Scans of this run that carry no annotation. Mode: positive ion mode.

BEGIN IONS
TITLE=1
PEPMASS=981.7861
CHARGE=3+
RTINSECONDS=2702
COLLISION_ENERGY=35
1184.091 359
1265.161 999
1889.365 255
1958.674 678
1959.764 175
1974.115 235
1975.692 195
1987.295 186
1988.294 153
1989.232 512
END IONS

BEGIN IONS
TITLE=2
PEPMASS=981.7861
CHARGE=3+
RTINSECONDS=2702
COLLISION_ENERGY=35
1910.275 791
1917.019 201
1938.146 207
1970.159 631
1975.169 292
1976.654 999
1983.306 260
1987.346 391
1988.158 199
1991.296 897
END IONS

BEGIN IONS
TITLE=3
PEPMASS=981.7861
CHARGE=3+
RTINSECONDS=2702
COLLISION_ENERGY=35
1184.335 313
1265.537 955
1266.213 254
1897.884 268
1906.046 183
1914.402 517
1959.607 300
1989.440 803
1995.811 639
1998.994 999
END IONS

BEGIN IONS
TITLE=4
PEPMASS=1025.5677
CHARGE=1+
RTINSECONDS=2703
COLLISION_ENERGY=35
583.576 51
764.413 32
781.571 637
827.453 999
END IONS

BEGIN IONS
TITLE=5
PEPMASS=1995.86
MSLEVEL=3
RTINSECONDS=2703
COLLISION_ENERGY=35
1949.191 104
1960.671 999
1966.383 145
1967.198 262
1971.972 159
1974.715 134
1979.563 146
1986.639 218
1992.069 163
1994.077 116
END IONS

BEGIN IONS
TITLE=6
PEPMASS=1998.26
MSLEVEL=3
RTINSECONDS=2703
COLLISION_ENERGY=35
1950.023 312
1952.006 300
1956.499 176
1962.932 136
1963.736 184
1966.283 240
1982.715 282
1988.671 513
1992.527 670
1996.569 999
END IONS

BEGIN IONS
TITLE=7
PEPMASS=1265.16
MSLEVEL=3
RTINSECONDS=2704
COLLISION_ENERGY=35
534.318 204
840.659 490
1038.066 315
1041.225 487
1092.871 232
1142.163 829
1157.375 372
1166.112 737
1175.034 999
1246.777 382
END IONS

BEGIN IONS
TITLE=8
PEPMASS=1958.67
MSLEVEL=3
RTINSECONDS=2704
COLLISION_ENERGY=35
1754.825 217
1909.684 214
1910.316 358
1915.328 408
1925.596 999
1937.599 766
1943.536 686
1945.855 239
1952.696 213
1955.404 328
END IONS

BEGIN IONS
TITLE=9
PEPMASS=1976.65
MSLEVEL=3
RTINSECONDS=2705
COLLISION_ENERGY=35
1883.531 151
1897.870 358
1908.386 375
1931.430 354
1938.534 379
1946.687 158
1961.334 999
1967.439 298
1969.500 240
1973.328 186
END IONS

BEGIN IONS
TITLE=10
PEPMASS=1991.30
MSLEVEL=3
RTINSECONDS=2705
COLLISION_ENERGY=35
1903.297 142
1912.115 148
1920.405 613
1950.478 258
1956.012 615
1966.895 132
1971.786 138
1979.983 403
1982.125 513
1985.850 999
END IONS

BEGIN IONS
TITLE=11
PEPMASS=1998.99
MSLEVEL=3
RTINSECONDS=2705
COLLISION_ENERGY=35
1901.290 533
1903.506 144
1905.507 122
1934.377 144
1948.460 128
1976.892 144
1985.544 120
1988.755 521
1993.951 621
1995.847 999
END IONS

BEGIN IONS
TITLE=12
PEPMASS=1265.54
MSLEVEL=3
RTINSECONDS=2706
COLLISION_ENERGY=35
516.003 55
912.810 48
1142.297 80
1148.069 76
1157.284 611
1158.271 51
1175.059 999
1184.193 492
1238.181 265
1247.023 382
END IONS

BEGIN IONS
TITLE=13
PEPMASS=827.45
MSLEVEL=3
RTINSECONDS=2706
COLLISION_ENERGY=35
342.195 100
424.758 70
453.158 166
455.375 174
472.334 50
555.492 56
565.582 70
566.477 96
583.380 999
810.478 60
END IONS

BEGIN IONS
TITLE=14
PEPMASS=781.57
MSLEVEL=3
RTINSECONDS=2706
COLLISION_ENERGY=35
342.376 116
455.362 279
583.482 531
651.266 240
682.469 999
684.342 77
736.588 94
753.575 734
763.624 183
764.497 665
END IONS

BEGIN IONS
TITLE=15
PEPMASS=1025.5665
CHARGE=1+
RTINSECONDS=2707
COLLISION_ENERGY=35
583.363 47
781.534 551
827.484 999
END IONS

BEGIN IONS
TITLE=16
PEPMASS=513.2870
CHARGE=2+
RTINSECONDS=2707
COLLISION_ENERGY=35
245.098 303
373.274 200
414.305 275
540.336 53
583.446 126
653.423 424
781.000 79
781.614 999
827.453 318
END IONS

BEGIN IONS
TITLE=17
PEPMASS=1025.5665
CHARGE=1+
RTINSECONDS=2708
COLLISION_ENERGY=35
583.490 50
781.505 565
782.532 270
827.502 999
828.550 451
END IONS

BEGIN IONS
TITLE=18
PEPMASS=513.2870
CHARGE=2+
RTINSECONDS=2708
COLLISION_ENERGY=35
245.128 318
373.301 219
414.390 348
583.429 98
653.408 431
654.481 112
781.502 999
782.509 280
827.493 278
828.593 74
END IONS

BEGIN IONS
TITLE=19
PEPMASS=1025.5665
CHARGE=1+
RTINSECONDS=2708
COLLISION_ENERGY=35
583.539 31
584.512 45
585.465 50
781.682 214
782.549 535
783.574 567
827.414 218
828.495 999
829.505 995
END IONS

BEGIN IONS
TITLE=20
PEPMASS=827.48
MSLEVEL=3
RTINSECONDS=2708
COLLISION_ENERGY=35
342.237 50
425.073 114
453.169 173
455.293 120
472.464 75
486.340 55
538.378 36
565.383 86
566.356 125
583.407 999
END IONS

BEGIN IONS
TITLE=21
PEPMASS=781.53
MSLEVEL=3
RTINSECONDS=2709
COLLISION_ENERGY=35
342.251 87
359.342 76
455.436 196
583.516 324
651.390 161
682.386 999
684.440 97
753.536 551
763.698 247
764.482 748
END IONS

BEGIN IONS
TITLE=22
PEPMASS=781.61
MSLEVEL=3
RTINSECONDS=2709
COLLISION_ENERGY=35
342.146 134
455.384 240
583.479 541
651.444 141
681.921 124
682.580 999
736.224 87
753.620 924
763.787 259
764.561 886
END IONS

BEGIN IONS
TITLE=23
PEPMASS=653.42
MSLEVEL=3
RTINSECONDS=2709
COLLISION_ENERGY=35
342.174 85
427.311 145
455.392 354
554.376 999
625.518 586
END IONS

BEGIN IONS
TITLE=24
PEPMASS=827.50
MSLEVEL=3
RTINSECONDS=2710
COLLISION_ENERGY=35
425.074 83
427.369 61
453.100 243
455.381 128
472.345 89
555.427 85
565.460 73
566.360 120
583.409 999
809.543 50
END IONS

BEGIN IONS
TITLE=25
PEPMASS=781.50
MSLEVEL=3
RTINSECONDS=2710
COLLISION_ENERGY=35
342.147 98
455.331 277
583.463 495
651.308 251
654.501 126
682.466 999
736.441 119
753.566 992
763.586 249
764.545 839
END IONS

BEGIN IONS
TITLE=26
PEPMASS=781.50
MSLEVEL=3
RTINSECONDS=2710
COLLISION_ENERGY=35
342.194 113
455.423 212
583.448 545
651.400 201
664.712 72
682.473 999
736.484 137
753.597 663
763.696 89
764.469 769
END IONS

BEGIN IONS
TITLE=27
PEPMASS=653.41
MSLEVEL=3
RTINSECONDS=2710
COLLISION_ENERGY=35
342.193 100
427.246 46
455.339 302
526.376 88
554.416 999
556.300 76
608.537 58
625.510 618
END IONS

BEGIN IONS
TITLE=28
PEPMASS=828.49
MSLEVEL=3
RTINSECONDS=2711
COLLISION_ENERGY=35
426.137 70
454.256 93
456.211 65
473.465 81
556.544 74
566.498 76
567.456 115
583.460 533
584.475 999
810.733 61
END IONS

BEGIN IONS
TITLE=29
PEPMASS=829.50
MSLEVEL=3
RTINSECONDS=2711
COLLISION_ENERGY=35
453.166 195
454.230 257
455.241 111
456.379 145
473.554 103
566.357 109
567.296 100
583.412 286
584.416 999
585.465 545
END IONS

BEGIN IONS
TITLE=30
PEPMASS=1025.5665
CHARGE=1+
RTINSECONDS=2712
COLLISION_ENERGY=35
583.453 49
781.486 572
827.508 999
END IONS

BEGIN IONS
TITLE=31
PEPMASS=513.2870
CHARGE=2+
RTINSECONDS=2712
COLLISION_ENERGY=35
199.071 37
245.174 256
373.201 161
414.282 266
540.282 43
583.436 112
653.431 372
781.500 999
827.608 240
END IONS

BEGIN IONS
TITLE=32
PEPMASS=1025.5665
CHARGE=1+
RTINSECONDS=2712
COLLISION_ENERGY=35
583.467 46
653.446 31
781.462 553
782.539 277
827.483 999
828.484 478
END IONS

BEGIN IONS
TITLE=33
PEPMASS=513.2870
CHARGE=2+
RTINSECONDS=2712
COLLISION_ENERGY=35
245.116 328
373.251 204
414.369 348
583.397 103
653.412 392
654.566 68
781.494 999
782.575 229
827.491 242
828.610 82
END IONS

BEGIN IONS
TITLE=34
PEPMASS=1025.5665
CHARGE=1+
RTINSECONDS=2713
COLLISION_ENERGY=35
584.464 44
781.646 158
782.570 436
783.580 527
827.619 230
828.533 751
829.490 999
END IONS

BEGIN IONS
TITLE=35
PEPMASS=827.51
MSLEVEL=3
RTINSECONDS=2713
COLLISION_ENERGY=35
342.260 73
425.250 113
453.192 203
455.291 130
472.402 84
486.387 101
555.479 62
565.346 69
566.392 145
583.391 999
END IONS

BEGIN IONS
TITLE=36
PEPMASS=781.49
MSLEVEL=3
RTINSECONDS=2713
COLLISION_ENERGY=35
427.415 111
455.375 296
554.392 85
583.500 545
651.324 155
654.617 76
682.499 959
753.598 749
763.648 210
764.516 999
END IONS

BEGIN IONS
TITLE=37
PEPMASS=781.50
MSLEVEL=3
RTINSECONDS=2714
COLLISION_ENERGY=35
427.303 73
455.242 183
583.509 384
651.392 121
654.441 76
682.467 999
736.600 97
753.592 598
763.789 188
764.611 588
END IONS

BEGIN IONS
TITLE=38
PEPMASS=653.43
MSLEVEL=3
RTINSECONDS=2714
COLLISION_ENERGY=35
342.263 50
359.322 32
427.309 47
441.435 34
455.329 224
526.339 90
538.428 33
554.388 999
556.372 32
625.562 478
END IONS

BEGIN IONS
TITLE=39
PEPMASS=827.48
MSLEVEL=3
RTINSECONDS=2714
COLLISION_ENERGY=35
342.197 55
425.115 92
453.108 170
455.275 114
472.315 92
486.384 61
555.375 55
565.440 67
566.401 129
583.389 999
END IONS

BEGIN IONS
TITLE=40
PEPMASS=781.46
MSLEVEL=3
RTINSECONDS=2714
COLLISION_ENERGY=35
342.238 132
427.479 78
455.379 254
583.509 419
623.315 72
651.496 164
682.500 999
753.544 703
763.435 168
764.459 837
END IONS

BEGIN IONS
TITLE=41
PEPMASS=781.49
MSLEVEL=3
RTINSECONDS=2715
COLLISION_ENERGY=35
342.184 97
427.346 88
455.269 217
583.429 531
651.451 98
682.519 999
736.546 98
753.582 725
763.659 162
764.567 507
END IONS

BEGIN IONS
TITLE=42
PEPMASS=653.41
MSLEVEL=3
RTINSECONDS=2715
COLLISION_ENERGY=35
342.208 120
358.307 91
413.419 38
427.260 125
455.253 474
526.317 77
554.357 999
556.278 51
625.545 466
END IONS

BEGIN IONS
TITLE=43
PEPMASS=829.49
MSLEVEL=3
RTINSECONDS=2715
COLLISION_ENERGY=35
427.079 119
454.081 227
455.255 181
456.340 176
566.393 98
568.137 161
583.392 310
584.393 916
585.421 999
812.617 100
END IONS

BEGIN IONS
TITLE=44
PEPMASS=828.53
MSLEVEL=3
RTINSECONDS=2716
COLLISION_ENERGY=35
342.254 120
453.253 134
454.169 219
456.195 125
539.323 69
556.385 82
566.373 112
567.351 140
583.376 354
584.387 999
END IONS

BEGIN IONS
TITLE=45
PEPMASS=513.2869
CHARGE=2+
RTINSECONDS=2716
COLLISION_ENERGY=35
245.133 300
373.183 196
414.328 293
540.370 36
583.447 113
653.519 437
781.571 999
827.614 232
END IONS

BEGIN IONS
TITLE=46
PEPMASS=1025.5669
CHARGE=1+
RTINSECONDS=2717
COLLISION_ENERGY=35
583.451 40
781.513 577
782.528 281
827.526 999
828.516 495
END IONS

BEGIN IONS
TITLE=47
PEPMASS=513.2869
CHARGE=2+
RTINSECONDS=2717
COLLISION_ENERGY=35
245.153 289
373.200 253
414.353 294
583.396 90
653.435 398
654.443 113
781.477 999
782.587 259
827.429 270
828.607 77
END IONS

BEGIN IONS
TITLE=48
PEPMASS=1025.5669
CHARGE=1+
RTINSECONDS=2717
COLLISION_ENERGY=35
583.440 30
781.565 133
782.595 433
783.551 471
827.582 219
828.499 754
829.462 999
END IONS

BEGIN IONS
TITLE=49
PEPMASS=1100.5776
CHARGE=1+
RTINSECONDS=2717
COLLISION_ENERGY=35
365.266 93
577.384 160
594.375 888
609.523 112
627.350 61
821.561 113
838.435 999
871.488 686
1082.749 91
1083.516 713
END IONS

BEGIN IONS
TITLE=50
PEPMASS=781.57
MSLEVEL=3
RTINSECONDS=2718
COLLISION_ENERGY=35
342.178 117
455.342 244
583.393 296
651.442 102
654.532 65
682.504 999
736.468 60
753.476 590
763.656 158
764.573 520
END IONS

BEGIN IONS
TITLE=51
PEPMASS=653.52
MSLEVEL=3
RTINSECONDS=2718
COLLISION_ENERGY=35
342.146 74
359.514 32
427.386 57
455.454 352
526.524 51
540.819 33
554.408 999
556.667 48
608.564 39
625.472 756
END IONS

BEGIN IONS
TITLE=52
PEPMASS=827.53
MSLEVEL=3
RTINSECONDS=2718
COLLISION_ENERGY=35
425.111 135
453.273 265
455.400 92
472.457 72
486.276 94
555.512 76
565.655 99
566.460 128
583.398 999
584.400 77
END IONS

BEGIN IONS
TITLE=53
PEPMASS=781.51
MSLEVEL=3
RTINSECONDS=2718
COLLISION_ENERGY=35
455.434 359
554.439 96
583.526 438
651.254 167
654.491 115
682.463 999
736.536 103
753.488 749
763.654 268
764.450 851
END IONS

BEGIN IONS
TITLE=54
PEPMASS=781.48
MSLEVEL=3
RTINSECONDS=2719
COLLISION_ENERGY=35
342.248 90
455.296 200
583.543 415
651.209 166
654.607 100
682.502 999
736.553 111
753.524 585
763.770 158
764.485 756
END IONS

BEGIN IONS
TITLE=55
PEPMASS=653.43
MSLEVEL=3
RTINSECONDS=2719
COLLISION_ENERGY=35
342.200 75
359.398 43
427.416 126
441.372 36
455.325 421
526.387 87
553.719 58
554.394 999
556.460 111
625.550 615
END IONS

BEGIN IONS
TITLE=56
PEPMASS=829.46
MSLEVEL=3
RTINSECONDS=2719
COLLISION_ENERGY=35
453.204 201
454.186 167
455.320 162
456.411 121
457.264 125
473.355 168
567.471 212
583.428 515
584.392 999
585.513 879
END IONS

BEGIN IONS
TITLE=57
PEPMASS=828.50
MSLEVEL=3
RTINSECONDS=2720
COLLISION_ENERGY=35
426.150 85
453.155 89
454.065 148
455.314 153
456.346 139
486.313 75
567.418 75
583.420 522
584.350 999
585.400 116
END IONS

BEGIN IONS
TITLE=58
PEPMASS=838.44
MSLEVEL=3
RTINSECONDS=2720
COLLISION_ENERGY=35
337.405 37
577.316 107
594.484 999
609.407 177
821.086 94
821.696 115
END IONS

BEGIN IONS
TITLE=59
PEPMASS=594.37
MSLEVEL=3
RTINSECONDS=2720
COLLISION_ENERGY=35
230.050 96
252.292 59
337.220 539
365.254 999
461.889 31
462.505 152
479.236 35
480.266 72
577.331 825
END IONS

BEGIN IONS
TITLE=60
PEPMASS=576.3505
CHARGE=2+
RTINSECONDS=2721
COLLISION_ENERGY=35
441.242 69
461.494 158
504.075 172
517.986 999
567.517 75
711.464 140
712.477 39
921.561 212
922.713 78
END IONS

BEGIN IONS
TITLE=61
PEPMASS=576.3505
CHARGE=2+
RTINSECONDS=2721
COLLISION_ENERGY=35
441.323 50
461.509 117
504.137 108
518.060 999
519.035 39
567.428 74
711.518 115
921.592 156
922.651 88
END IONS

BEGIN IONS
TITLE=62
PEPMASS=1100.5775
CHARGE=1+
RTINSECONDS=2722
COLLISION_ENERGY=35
337.199 50
365.258 122
577.317 164
594.378 984
609.432 138
821.503 104
838.472 999
843.491 53
871.440 678
1083.437 975
END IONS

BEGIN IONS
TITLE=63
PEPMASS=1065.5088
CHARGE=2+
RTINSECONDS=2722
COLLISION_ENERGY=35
415.299 85
942.671 58
951.734 999
954.676 92
963.763 180
1207.539 70
1480.656 96
1715.821 545
1716.774 284
1995.649 110
END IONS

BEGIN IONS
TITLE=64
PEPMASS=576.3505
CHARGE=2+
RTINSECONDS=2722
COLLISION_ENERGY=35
441.337 65
461.580 138
504.141 123
518.106 999
518.942 93
567.562 84
711.444 109
712.469 53
921.630 178
922.625 92
END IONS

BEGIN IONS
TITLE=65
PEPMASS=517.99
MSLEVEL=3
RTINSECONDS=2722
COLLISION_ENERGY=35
404.796 39
432.807 59
440.856 57
447.423 117
461.347 479
461.976 165
468.334 97
495.444 42
504.029 999
509.064 37
END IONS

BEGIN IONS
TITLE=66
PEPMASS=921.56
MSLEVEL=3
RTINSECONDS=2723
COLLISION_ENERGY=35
792.818 33
876.451 32
893.588 999
904.769 46
END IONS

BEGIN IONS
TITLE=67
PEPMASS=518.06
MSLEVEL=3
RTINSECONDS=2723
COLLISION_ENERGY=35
419.107 34
432.908 54
447.496 79
461.532 716
468.406 40
504.121 999
END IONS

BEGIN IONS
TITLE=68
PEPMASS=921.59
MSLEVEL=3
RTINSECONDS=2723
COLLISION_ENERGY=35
876.575 67
893.621 999
904.587 57
END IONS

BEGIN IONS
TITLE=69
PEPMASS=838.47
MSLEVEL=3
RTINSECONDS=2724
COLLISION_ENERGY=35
365.314 71
577.504 121
594.478 999
609.338 199
706.516 45
821.478 177
END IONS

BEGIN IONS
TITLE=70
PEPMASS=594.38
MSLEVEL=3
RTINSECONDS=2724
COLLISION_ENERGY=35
183.186 34
230.205 100
252.160 34
337.250 615
365.304 783
462.387 76
542.026 40
577.350 999
577.956 36
END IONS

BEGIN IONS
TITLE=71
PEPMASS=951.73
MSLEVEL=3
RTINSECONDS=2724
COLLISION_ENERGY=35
415.257 494
523.336 167
695.383 193
810.360 357
811.562 278
832.115 160
837.865 289
840.555 394
846.216 999
849.759 339
END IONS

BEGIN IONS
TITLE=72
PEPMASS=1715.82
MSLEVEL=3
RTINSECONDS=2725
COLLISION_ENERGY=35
551.415 220
1181.562 285
1198.912 241
1285.373 220
1371.151 204
1505.741 238
1640.678 306
1680.756 212
1687.442 431
1697.720 999
END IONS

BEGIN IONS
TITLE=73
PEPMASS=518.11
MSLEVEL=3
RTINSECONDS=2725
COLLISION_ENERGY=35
210.986 41
410.326 37
420.054 47
432.893 73
441.207 37
447.319 43
448.012 48
461.499 614
468.503 73
504.117 999
END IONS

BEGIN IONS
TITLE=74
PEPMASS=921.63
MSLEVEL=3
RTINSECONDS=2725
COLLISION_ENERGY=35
876.249 38
893.634 999
894.450 43
903.563 33
904.622 35
END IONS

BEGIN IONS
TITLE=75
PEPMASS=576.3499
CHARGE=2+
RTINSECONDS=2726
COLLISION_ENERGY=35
441.385 55
461.353 133
504.029 156
517.981 999
553.625 31
567.397 56
711.460 167
712.622 38
921.627 222
922.654 64
END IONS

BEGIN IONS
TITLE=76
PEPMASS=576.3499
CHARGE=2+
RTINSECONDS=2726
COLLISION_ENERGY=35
441.307 55
461.385 77
461.988 36
504.110 136
518.092 999
567.406 53
711.524 127
712.480 36
921.553 175
922.588 87
END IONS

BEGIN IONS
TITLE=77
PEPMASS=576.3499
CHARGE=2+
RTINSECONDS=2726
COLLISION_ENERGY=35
441.237 58
461.600 139
503.844 76
504.592 73
518.090 999
519.032 121
567.604 113
711.470 135
921.628 177
922.592 109
END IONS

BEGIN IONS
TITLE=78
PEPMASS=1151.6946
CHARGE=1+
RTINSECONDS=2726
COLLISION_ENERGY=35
666.548 112
876.737 107
904.580 93
921.793 96
1006.615 323
1017.643 109
1034.656 356
1052.780 999
1133.761 529
1134.814 447
END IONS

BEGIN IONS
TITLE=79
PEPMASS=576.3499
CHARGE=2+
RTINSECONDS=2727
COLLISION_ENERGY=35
461.938 116
504.555 136
518.450 999
519.455 62
568.034 77
711.490 44
712.502 81
921.784 56
922.624 178
923.629 50
END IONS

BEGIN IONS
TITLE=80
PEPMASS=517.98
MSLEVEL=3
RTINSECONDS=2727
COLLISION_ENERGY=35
447.436 100
461.465 532
468.326 46
504.018 999
509.068 31
END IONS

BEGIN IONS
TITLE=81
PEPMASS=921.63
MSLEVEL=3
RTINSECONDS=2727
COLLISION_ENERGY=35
808.442 37
893.643 999
904.522 50
END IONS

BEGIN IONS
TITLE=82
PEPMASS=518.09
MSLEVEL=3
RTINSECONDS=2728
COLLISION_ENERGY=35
367.380 42
432.755 47
441.015 69
447.203 45
448.031 78
461.402 599
462.040 193
468.420 71
504.028 999
508.909 103
END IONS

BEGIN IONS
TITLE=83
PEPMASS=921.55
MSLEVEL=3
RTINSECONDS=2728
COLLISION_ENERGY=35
808.748 38
893.614 999
904.681 43
END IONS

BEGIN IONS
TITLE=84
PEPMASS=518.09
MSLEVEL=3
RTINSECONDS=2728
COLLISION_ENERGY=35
419.856 31
433.104 69
441.350 39
447.352 106
452.470 45
461.541 773
468.507 78
504.076 999
504.845 49
END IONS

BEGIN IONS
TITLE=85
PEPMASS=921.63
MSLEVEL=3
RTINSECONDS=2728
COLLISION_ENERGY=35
876.803 38
893.619 999
894.707 34
904.719 42
END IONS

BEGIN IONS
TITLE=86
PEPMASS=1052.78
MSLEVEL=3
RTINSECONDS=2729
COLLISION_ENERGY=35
666.621 147
799.776 164
876.643 124
893.663 231
904.564 176
921.568 339
939.564 999
1017.635 116
1034.710 621
1035.839 549
END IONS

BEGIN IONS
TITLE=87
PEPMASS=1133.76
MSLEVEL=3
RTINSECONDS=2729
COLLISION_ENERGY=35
764.943 50
799.536 124
881.519 176
898.684 999
962.534 49
1034.634 101
1035.264 49
1105.771 98
1115.764 105
1116.890 68
END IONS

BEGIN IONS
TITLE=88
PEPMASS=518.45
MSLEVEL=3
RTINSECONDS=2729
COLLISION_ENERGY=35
433.188 39
441.214 37
447.928 57
461.806 568
462.513 56
468.696 64
504.474 999
END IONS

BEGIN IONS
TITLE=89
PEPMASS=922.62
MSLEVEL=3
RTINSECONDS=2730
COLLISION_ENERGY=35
894.694 999
905.809 33
END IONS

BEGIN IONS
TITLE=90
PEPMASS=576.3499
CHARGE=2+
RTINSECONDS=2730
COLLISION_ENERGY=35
441.277 57
461.496 174
503.926 130
504.532 30
518.003 999
567.539 61
711.483 126
712.574 34
921.622 203
922.606 83
END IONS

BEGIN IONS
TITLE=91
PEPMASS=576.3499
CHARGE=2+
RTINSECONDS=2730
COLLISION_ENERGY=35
441.264 96
461.469 239
504.083 203
517.869 999
518.501 651
567.390 69
711.478 190
712.475 57
921.593 266
922.604 152
END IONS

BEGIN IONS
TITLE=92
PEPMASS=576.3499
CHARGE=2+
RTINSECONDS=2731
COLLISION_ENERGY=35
441.362 88
461.624 189
504.089 172
517.878 999
518.530 699
567.636 121
711.451 178
712.505 72
921.588 211
922.573 145
END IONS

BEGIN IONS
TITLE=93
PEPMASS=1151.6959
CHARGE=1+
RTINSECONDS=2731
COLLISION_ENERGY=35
666.457 131
711.588 100
876.715 125
881.594 99
1006.670 239
1017.668 104
1034.652 300
1052.640 999
1133.763 591
1134.817 459
END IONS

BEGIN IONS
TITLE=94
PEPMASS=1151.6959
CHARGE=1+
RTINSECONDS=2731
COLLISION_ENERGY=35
904.709 157
1006.646 277
1007.745 169
1034.735 391
1035.631 224
1052.673 999
1053.723 532
1133.775 516
1134.736 830
1135.755 329
END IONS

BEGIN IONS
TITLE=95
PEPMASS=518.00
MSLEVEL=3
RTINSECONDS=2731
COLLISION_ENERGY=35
210.969 35
410.409 57
432.790 69
447.462 89
461.331 604
461.996 101
468.344 34
495.573 52
504.039 999
509.023 56
END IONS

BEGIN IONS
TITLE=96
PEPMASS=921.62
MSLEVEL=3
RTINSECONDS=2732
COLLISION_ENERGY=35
876.495 63
893.695 999
904.499 48
END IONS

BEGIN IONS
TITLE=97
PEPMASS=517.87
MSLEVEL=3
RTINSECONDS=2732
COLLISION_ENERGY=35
211.080 38
367.424 42
418.882 52
432.698 51
447.477 123
461.486 813
468.533 62
495.754 37
504.031 999
509.090 59
END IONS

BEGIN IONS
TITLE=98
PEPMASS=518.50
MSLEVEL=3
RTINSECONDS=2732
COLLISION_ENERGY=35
410.413 33
433.060 61
441.123 64
447.599 78
461.307 535
462.030 289
468.524 83
469.363 44
504.102 999
504.967 80
END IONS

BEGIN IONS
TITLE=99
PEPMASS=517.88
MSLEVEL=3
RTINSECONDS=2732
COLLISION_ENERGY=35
211.069 47
410.315 48
432.750 53
447.422 118
461.484 737
468.446 73
495.425 51
503.598 101
504.209 999
508.873 55
END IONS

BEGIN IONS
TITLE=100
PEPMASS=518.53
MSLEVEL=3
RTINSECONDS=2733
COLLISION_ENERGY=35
211.245 58
410.145 40
419.930 58
432.902 57
461.512 653
462.369 119
468.517 82
495.827 61
504.113 999
505.104 137
END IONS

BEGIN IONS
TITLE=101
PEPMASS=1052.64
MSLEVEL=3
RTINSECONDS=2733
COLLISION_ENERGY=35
410.367 185
666.515 159
694.425 188
782.707 100
893.594 218
921.534 143
939.684 999
1017.674 96
1034.881 452
1035.730 510
END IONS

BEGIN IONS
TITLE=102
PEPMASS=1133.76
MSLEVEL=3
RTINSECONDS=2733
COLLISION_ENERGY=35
799.663 62
881.663 190
898.692 999
962.765 99
988.718 55
1016.845 112
1034.665 380
1105.800 79
1115.649 100
1116.783 217
END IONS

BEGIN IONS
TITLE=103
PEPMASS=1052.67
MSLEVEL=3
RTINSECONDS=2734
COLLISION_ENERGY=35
694.518 130
711.643 101
782.792 80
876.742 120
893.537 242
921.531 288
939.646 999
1017.457 138
1034.835 277
1035.821 512
END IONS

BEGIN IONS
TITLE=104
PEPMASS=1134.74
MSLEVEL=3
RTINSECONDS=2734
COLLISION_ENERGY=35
694.548 215
898.640 999
899.660 783
904.380 332
1017.634 699
1035.802 346
1088.836 139
1089.655 169
1116.651 429
1117.600 400
END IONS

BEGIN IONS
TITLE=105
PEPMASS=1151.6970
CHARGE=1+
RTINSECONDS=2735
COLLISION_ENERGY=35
666.543 123
876.565 152
881.644 135
904.623 126
1006.668 294
1017.692 122
1034.691 355
1052.778 999
1133.795 552
1134.818 544
END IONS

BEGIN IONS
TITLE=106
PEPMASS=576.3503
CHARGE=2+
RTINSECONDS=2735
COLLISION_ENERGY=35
461.965 112
504.403 98
518.492 999
519.495 52
567.915 82
711.520 57
712.546 83
921.797 61
922.623 158
923.607 49
END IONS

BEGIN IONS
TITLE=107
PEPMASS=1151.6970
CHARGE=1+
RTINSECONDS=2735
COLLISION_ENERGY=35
876.571 148
1006.741 336
1007.743 200
1034.710 522
1035.717 243
1052.720 984
1053.675 556
1133.753 630
1134.739 999
1135.841 362
END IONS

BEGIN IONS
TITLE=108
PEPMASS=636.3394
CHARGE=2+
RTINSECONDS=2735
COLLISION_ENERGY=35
491.264 562
619.405 85
653.473 81
781.458 999
1106.624 52
END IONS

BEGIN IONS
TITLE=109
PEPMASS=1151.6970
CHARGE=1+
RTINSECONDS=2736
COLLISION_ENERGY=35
1007.780 297
1018.753 152
1035.721 426
1036.645 151
1052.970 196
1053.749 999
1054.865 329
1134.749 682
1135.785 932
1136.762 176
END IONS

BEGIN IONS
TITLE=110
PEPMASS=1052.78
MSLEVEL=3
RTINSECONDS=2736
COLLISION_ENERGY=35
643.365 181
666.399 219
782.627 137
876.514 172
893.588 176
904.700 152
921.623 213
939.732 999
1034.633 565
1035.621 648
END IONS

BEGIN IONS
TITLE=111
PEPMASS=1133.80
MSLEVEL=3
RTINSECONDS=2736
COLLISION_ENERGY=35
693.495 68
780.958 63
799.826 108
881.679 169
898.749 999
988.665 52
1016.825 142
1035.004 76
1115.814 78
1116.802 111
END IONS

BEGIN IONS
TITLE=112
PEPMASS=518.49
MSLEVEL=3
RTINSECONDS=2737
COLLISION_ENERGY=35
211.065 52
405.322 43
410.372 49
433.293 95
447.810 86
461.884 953
468.714 90
495.568 34
504.362 999
504.980 285
END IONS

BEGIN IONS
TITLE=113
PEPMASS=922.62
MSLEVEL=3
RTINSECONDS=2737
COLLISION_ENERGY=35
877.772 38
894.034 112
894.657 999
895.797 33
905.548 52
END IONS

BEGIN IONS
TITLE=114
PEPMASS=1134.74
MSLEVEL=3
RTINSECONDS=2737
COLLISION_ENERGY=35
393.274 195
882.920 195
898.740 999
899.618 521
904.692 470
989.753 215
1017.555 559
1035.685 252
1116.816 289
1117.744 348
END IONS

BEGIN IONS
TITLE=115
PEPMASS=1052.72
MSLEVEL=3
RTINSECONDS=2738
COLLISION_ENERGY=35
410.385 181
666.749 251
694.489 168
782.367 263
893.771 293
904.638 155
921.665 418
939.692 999
1034.640 839
1035.512 674
END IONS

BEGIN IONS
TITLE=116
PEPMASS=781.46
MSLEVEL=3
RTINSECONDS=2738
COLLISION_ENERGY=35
342.226 94
427.448 62
455.418 245
583.410 379
651.344 192
682.422 999
736.476 98
753.546 651
763.723 148
764.591 568
END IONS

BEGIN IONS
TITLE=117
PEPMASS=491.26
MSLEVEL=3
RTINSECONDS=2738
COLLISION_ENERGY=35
165.972 72
199.042 76
227.124 426
265.168 867
298.074 46
326.186 999
376.215 61
427.268 412
455.317 206
473.277 191
END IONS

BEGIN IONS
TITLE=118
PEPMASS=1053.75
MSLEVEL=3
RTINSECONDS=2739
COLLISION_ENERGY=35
666.352 147
783.553 352
877.614 134
894.732 193
905.493 190
922.628 159
939.614 164
940.668 943
1035.867 999
1036.792 644
END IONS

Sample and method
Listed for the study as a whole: food metagenome, blank sample
Mass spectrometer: LTQ-FT (Thermo Fisher Scientific)
Run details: organism: food metagenome; food: Lactic acid bacteria beverages
Dataset: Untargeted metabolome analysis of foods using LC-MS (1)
